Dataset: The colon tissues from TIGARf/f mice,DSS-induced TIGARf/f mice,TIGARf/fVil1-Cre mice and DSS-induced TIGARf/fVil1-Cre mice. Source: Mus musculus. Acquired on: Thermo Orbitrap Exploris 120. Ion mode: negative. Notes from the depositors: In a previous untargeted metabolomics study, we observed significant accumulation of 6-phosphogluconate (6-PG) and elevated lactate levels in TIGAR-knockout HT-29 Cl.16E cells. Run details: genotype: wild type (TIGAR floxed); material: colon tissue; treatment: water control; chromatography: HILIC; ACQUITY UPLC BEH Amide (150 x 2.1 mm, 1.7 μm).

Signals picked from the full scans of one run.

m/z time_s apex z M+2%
378.1529 84 2.6e6 1 -
783.5175 84 2.4e6 1 -
220.1467 84 1.4e6 - -
883.5340 84 1.3e6 1 -
809.5302 84 1.1e6 1 -
761.5333 84 2.6e6 1 17
785.5323 84 1.4e6 1 21
457.1819 84 1.4e6 1 -
141.0170 86 6.7e6 1 -
85.0043 86 1.1e6 - -
217.0618 86 2.1e6 1 -
241.0731 87 1.2e7 1 1
116.9286 87 3.1e6 - -
323.0762 87 1.4e6 1 -
239.0310 89 1.5e6 1 -
243.8993 91 2.3e7 - -
245.8948 91 8.4e6 - -
146.9660 91 6.8e6 - -
244.8971 91 5.3e6 1 6
209.9490 91 5.3e6 1 13
198.9042 91 4.1e6 - -
225.9266 91 2.6e6 - -
231.9435 91 1.3e6 - -
247.8922 91 1.2e6 - -
748.5214 93 1.3e6 - -
85.0043 94 1.5e6 - -
747.5181 97 2.6e6 - -
349.1035 100 1.4e6 1 -
293.1759 100 7.0e6 1 2
236.1054 100 1.7e6 1 -
221.1547 100 1.1e6 1 -
375.1784 100 1.3e6 1 -
241.0731 102 1.2e6 1 -
249.0881 102 4.4e6 1 2
291.0987 102 3.7e6 1 2
85.0043 103 1.5e6 - -
85.0043 107 1.3e6 - -
85.0043 109 1.3e6 - -
593.1301 109 1.3e6 1 9
85.0043 111 1.3e6 - -
85.0043 113 1.1e6 - -
231.0775 113 5.7e6 1 -
116.9286 117 2.2e6 - -
129.0194 118 4.0e6 1 2
149.9867 119 1.1e6 - -
230.0935 120 2.4e6 - -
79.9573 123 1.5e6 - -
119.9761 123 3.4e7 - -
85.0043 124 1.3e6 - -
147.0299 125 1.3e6 - -
141.0169 125 5.4e6 - -
129.0194 126 2.4e6 - -
147.0299 127 1.1e7 1 1
85.0043 128 1.2e6 - -
116.9286 128 2.1e6 - -
121.9720 129 2.5e6 - -
204.9536 129 1.6e6 - -
85.0043 129 1.2e6 - -
119.9761 130 5.7e7 1 5
79.9573 130 2.4e6 - -
112.0233 131 1.0e6 - -
79.9573 131 2.3e6 - -
85.0043 131 1.0e6 - -
244.8971 132 3.0e6 1 -
198.9042 132 2.1e6 - -
269.0092 133 1.3e6 1 -
245.0292 133 1.1e6 1 -
111.0200 133 3.3e7 1 1
85.0043 137 1.4e6 - -
72.9931 139 6.6e6 - -
116.9286 139 1.8e6 - -
747.5181 139 1.1e6 1 11
72.9931 140 8.4e6 - -
100.0040 141 1.3e6 - -
72.9931 141 8.7e6 - -
242.1762 142 2.1e6 1 -
85.0043 142 1.0e6 - -
116.9286 143 1.7e6 - -
141.0170 144 4.8e6 - -
119.9761 147 2.7e6 - -
85.0043 148 1.3e6 - -
225.9512 148 2.3e6 - -
206.9390 148 1.5e6 - -
864.5759 150 1.5e6 - -
194.0129 151 4.1e6 1 5
116.9286 151 1.6e6 - -
183.0663 151 2.7e7 1 1
139.0765 151 1.7e6 1 -
119.9761 152 2.5e6 - -
866.5907 152 1.8e6 1 -
868.6062 153 2.4e6 1 -
116.9286 153 1.6e6 - -
227.9500 155 1.6e6 - -
843.5488 155 1.0e6 - -
223.9543 155 4.1e6 - -
841.5790 155 3.1e6 - -
405.2641 155 1.1e6 - -
465.2855 155 2.0e6 - -
85.0043 155 1.2e6 - -
838.5600 155 1.1e6 1 -
218.9583 156 2.0e6 - -
823.5608 156 1.1e6 - -
240.9696 157 4.9e6 1 57
244.9652 157 1.9e6 - -
840.5756 157 6.1e6 - -
287.9943 159 1.4e6 - -
141.0169 160 4.5e6 - -
116.9286 160 1.5e6 - -
119.9761 161 2.5e6 1 -
842.5902 162 4.7e6 1 -
210.0078 162 3.0e6 1 4
135.0452 162 1.4e6 - -
235.9735 163 4.6e6 - -
72.9931 163 1.4e6 - -
814.5601 163 1.6e6 1 -
119.9761 164 2.0e6 - -
72.9931 165 1.1e6 - -
748.5280 165 2.4e6 1 -
819.5947 165 1.5e6 - -
816.5756 165 4.5e6 1 -
746.5129 165 1.8e6 1 -
818.5905 166 3.5e6 - -
116.9286 166 1.5e6 - -
750.5433 168 1.6e6 - -
790.5619 169 2.9e6 - -
723.5163 169 1.5e6 - -
722.5128 170 3.3e6 - -
791.5653 170 1.3e6 - -
724.5268 173 1.1e6 1 -
401.0874 174 1.6e6 1 -
85.0043 174 1.3e6 - -
494.3346 174 1.3e6 - -
514.3244 175 4.5e7 1 5
487.3054 175 9.2e6 1 32
511.3500 175 9.1e6 1 5
726.5439 175 1.1e6 1 -
234.9758 175 4.7e6 - -
764.5201 175 1.1e6 - -
766.5403 175 2.2e6 - -
236.9711 175 1.8e6 - -
767.5459 176 1.1e6 - -
700.5284 178 1.5e6 1 -
217.9605 178 1.1e6 - -
866.5909 179 1.6e6 1 -
85.0043 179 1.3e6 - -
218.0064 179 1.2e6 - -
868.6062 179 1.7e6 1 -
187.0374 180 3.3e6 1 -
864.5761 180 1.6e6 1 -
286.2388 181 1.8e6 1 -
840.5756 181 6.0e6 1 -
843.5492 181 1.1e6 1 -
401.0874 182 1.0e6 1 -
838.5605 182 1.0e6 1 -
217.0030 182 1.7e7 - -
742.5392 183 1.1e6 1 -
842.5908 184 4.2e6 1 -
814.5601 186 1.3e6 1 -
816.5758 187 4.6e6 1 -
818.5906 187 3.6e6 1 12
748.5281 187 2.6e6 1 -
750.5434 187 1.3e6 1 -
746.5132 188 2.0e6 1 -
790.5607 189 2.5e6 1 -
201.0255 189 3.0e6 1 16
722.5129 190 3.7e6 1 -
744.5555 190 9.9e5 1 -
121.0295 191 1.2e6 1 -
141.0170 191 5.3e6 - -
766.5392 193 2.3e6 1 -
764.5207 193 1.1e6 1 -
245.8948 194 5.7e6 - -
243.8993 194 1.5e7 - -
85.0043 194 1.2e6 - -
216.8804 194 1.3e6 - -
219.9775 195 1.8e6 - -
700.5285 195 1.6e6 1 -
136.0074 196 1.6e6 - -
163.0183 197 7.8e6 1 5
742.5391 197 1.1e6 1 -
136.0074 197 4.6e6 1 5
197.8522 197 2.8e6 - -
247.9959 197 1.8e6 - -
199.8499 198 1.7e6 1 -
195.8552 198 2.1e6 - -
209.9491 199 3.1e6 1 3
225.9267 200 1.3e6 - -
85.0043 202 1.6e6 - -
85.0043 209 1.3e6 - -
134.0473 209 1.8e6 1 -
286.0933 212 1.9e6 - -
304.1038 213 1.1e6 - -
367.0989 218 6.4e6 1 3
528.2731 219 1.0e6 1 -
761.5813 219 2.1e6 1 13
85.0043 220 1.4e6 - -
407.2798 220 1.6e6 1 3
170.8332 221 1.1e7 1 -
168.8363 221 7.4e6 - -
174.8287 221 3.1e6 - -
172.8305 222 7.6e6 - -
243.0623 223 4.6e6 1 1
279.0390 223 1.7e6 1 31
82.2776 226 2.3e6 - -
720.5028 226 1.7e6 1 12
713.4736 227 3.5e7 1 38
737.5181 227 1.6e7 1 11
582.3776 227 2.5e6 1 6
79.2755 227 1.8e6 - -
740.4926 227 4.9e7 1 10
801.4805 227 1.2e6 1 13
122.9758 227 2.8e6 1 2
85.0043 227 1.5e6 - -
135.0313 228 8.6e6 1 -
87.0088 228 2.0e6 1 -
146.9660 229 3.2e6 - -
554.3464 230 4.4e6 1 7
582.3775 231 2.1e7 1 7
565.3624 231 1.7e6 1 7
580.3620 233 3.8e6 1 -
568.3620 233 1.3e6 1 6
243.8993 233 2.0e6 - -
578.3463 234 3.1e6 1 -
122.9758 235 2.1e6 - -
554.3462 235 4.0e7 1 5
537.3309 235 3.0e6 1 6
557.3208 235 1.3e6 1 7
530.3017 235 1.2e6 1 35
636.3492 235 1.1e6 1 9
462.2987 235 1.1e6 1 -
480.3091 235 2.4e6 1 -
340.0798 235 1.8e6 1 -
85.0043 235 1.3e6 1 -
540.3306 236 1.2e6 1 6
243.8993 237 1.9e6 - -
436.2830 237 2.5e6 1 4
885.5494 240 2.4e6 1 -
85.0043 241 1.1e6 - -
367.0989 241 4.9e6 1 3
500.2780 241 1.3e6 1 -
480.3094 242 2.8e6 1 4
340.0799 242 2.0e6 1 32
478.2937 243 2.2e6 1 -
452.2779 245 2.6e6 1 4
85.0043 251 1.4e6 - -
85.0043 254 1.3e6 - -
85.0043 256 1.1e6 - -
161.0092 257 1.1e6 1 -
407.2799 258 1.2e6 1 3
85.0043 258 1.2e6 - -
85.0043 260 1.3e6 - -
85.0043 267 1.4e6 - -
141.0170 268 4.4e6 - -
197.8522 270 2.6e6 1 59
195.8552 270 1.9e6 - -
85.0043 270 1.3e6 - -
243.8993 271 5.0e6 - -
255.8222 271 3.2e6 - -
257.8191 271 3.0e6 - -
219.8454 271 2.0e6 - -
245.8948 271 1.9e6 - -
216.8803 271 1.7e6 - -
261.8924 271 1.2e6 - -
221.8425 271 1.2e6 - -
218.8764 271 1.1e6 - -
169.8343 271 1.2e6 - -
209.9490 272 5.7e7 1 15
170.8332 272 3.6e7 1 69
168.8363 272 2.3e7 - -
174.8285 272 9.6e6 - -
134.8947 272 9.3e6 - -
197.8079 272 6.4e6 1 -
195.8109 272 4.7e6 1 -
136.8917 272 2.8e6 - -
176.8259 272 2.7e6 - -
189.8614 272 2.4e6 - -
191.8580 272 1.7e6 - -
153.8686 272 1.5e6 - -
135.8948 272 1.1e6 1 -
182.9300 272 1.5e7 1 43
152.0023 272 1.4e7 1 5
132.8679 272 1.2e6 - -
94.9250 272 1.1e6 - -
163.8403 272 9.7e6 - -
165.8373 272 9.4e6 - -
164.8395 272 7.9e6 - -
162.8425 272 7.6e6 - -
92.9280 272 3.0e6 - -
202.0788 272 1.3e6 1 -
94.9251 273 2.0e6 - -
144.8697 273 1.7e6 - -
166.8355 273 4.2e6 - -
157.9083 273 4.0e6 - -
146.8668 273 1.8e6 - -
155.9112 273 4.8e6 - -
160.8420 273 3.5e6 - -
128.8922 273 1.0e6 1 108
276.9316 274 1.2e6 - -
162.8390 274 2.3e6 - -
198.9542 274 1.3e6 - -
167.8342 275 2.8e6 - -
156.9122 275 1.5e6 1 53
159.9055 275 1.0e6 1 -
267.0735 275 3.5e7 1 1
303.0502 275 1.9e6 1 35
112.9225 275 1.5e6 - -
209.9490 276 4.1e7 1 15
182.9301 276 1.6e7 1 48
136.8917 276 2.9e6 - -
189.8615 276 1.1e6 - -
199.8050 276 3.4e6 - -
169.8342 276 1.1e6 - -
255.8222 276 3.5e6 - -
257.8192 276 3.4e6 - -
219.8454 276 2.2e6 - -
221.8425 276 1.5e6 - -
261.8924 276 1.3e6 1 73
259.8162 276 1.1e6 - -
243.8993 276 1.3e6 - -
195.8552 279 2.1e6 - -
197.8522 279 3.0e6 1 57
112.9856 283 1.1e6 - -
209.9491 284 3.9e6 - -
141.0170 285 5.6e6 - -
195.8552 285 1.9e6 - -
170.8332 286 2.2e7 1 77
168.8363 286 1.4e7 - -
174.8285 286 6.5e6 - -
197.8522 286 2.5e6 1 56
176.8259 286 1.6e6 - -
141.0170 295 6.2e6 - -
112.9856 295 1.0e6 - -
85.0043 296 1.6e6 - -
146.9660 299 3.6e6 - -
89.0244 300 2.3e6 - -
90.0277 301 1.7e6 - -
171.9469 301 1.2e6 - -
89.0244 302 6.9e7 1 1
187.0419 302 1.6e7 1 1
201.0381 302 4.5e6 1 1
186.0456 302 4.0e6 1 26
243.9681 302 3.2e6 - -
171.0275 302 1.6e6 1 -
173.9626 302 1.5e6 - -
247.0136 302 1.5e6 1 -
174.0020 303 2.0e6 1 2
352.1244 304 2.1e6 1 3
262.0932 304 4.9e6 1 2
112.9856 305 1.3e6 - -
325.0889 305 1.4e7 1 2
298.0700 305 5.4e6 1 33
244.0827 305 3.0e6 1 2
112.9856 306 1.3e6 - -
98.0247 307 3.4e6 - -
361.1247 308 2.7e6 1 2
98.0248 309 1.6e7 1 -
183.0023 309 1.6e6 1 -
98.0248 316 5.5e6 - -
112.9856 316 1.4e6 1 -
112.9856 318 1.3e6 - -
85.0043 318 2.0e6 - -
217.0030 323 9.7e6 1 -
201.0255 323 1.6e6 - -
234.9758 323 1.3e6 - -
218.1034 323 1.0e6 1 -
112.9856 326 1.3e6 - -
134.0473 327 3.2e6 1 -
101.0244 328 4.2e6 1 1
89.0244 329 9.9e5 - -
278.0882 334 2.1e6 1 2
221.0307 335 1.3e6 - -
260.0776 335 1.2e6 1 -
156.9909 336 5.3e7 1 8
352.9443 336 1.7e7 1 21
450.9215 336 9.9e6 1 29
254.9679 336 8.5e6 1 14
548.8988 336 4.7e6 1 38
646.8758 336 4.1e6 1 46
744.8528 336 2.1e6 1 52
630.9019 336 1.7e6 1 38
842.8295 336 1.1e6 1 61
336.9711 337 4.5e6 1 14
434.9476 337 3.3e6 1 22
238.9940 337 2.8e6 1 8
532.9249 337 1.7e6 1 33
181.0718 337 2.0e6 1 -
320.9971 338 1.3e6 1 7
235.9736 338 1.7e6 1 -
221.0307 340 1.6e6 1 13
134.0473 340 2.4e6 1 -
87.0088 340 1.1e6 1 -
89.0244 341 1.2e6 - -
409.3108 341 1.2e6 1 -
85.0043 342 1.3e6 - -
182.0320 344 1.7e6 1 -
139.0262 344 1.2e6 1 2
146.9660 345 3.0e6 - -
286.9780 346 1.8e6 - -
124.0074 347 1.5e8 1 4
249.0220 347 3.9e6 1 8
